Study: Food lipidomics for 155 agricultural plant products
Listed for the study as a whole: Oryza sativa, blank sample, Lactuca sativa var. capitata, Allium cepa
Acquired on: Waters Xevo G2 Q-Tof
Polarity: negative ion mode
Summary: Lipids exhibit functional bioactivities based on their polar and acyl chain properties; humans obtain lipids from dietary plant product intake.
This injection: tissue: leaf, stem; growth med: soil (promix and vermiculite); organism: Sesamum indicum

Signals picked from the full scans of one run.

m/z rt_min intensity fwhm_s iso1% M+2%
563.538 6.69 4.1e2 4 - -
772.647 6.69 3.6e2 2 - -
784.685 6.69 1.4e2 2 - -
1421.920 6.70 2.4e2 2 - -
881.673 6.70 2.3e2 2 - -
300.204 6.70 1.2e2 2 - -
1008.789 6.70 3.2e2 3 - -
869.696 6.70 1.6e2 1 - -
137.033 6.70 3.6e2 1 - -
219.948 6.70 1.2e2 2 - -
299.202 6.71 4.9e2 2 - -
669.447 6.71 3.1e2 4 - -
765.620 6.71 2.4e2 4 - -
799.683 6.71 5.8e2 2 - -
107.026 6.71 3.6e2 4 - -
619.567 6.71 3.0e2 2 - -
533.488 6.71 2.5e2 1 - -
951.523 6.71 1.4e2 2 - -
197.807 6.72 4.4e2 4 - -
889.689 6.72 2.6e2 1 - -
1543.898 6.72 2.2e2 1 - -
106.041 6.72 1.3e2 2 - -
1468.916 6.72 3.2e2 2 - -
938.541 6.72 2.1e2 2 - -
603.502 6.72 1.6e2 3 - -
693.448 6.73 3.6e2 3 - -
670.461 6.73 2.6e2 2 - -
904.696 6.73 1.8e2 2 - -
195.810 6.73 6.0e2 6 - -
938.529 6.73 1.6e2 5 - -
159.975 6.73 2.4e2 3 - -
102.933 6.73 1.2e2 2 - -
221.843 6.74 4.9e2 1 - -
191.019 6.74 3.7e2 3 - -
111.010 6.74 2.5e2 4 - -
320.720 6.74 1.8e2 3 - -
695.465 6.74 3.9e2 5 - -
881.684 6.74 2.4e2 2 - -
931.694 6.74 1.4e2 2 - -
1005.782 6.74 1.4e2 2 - -
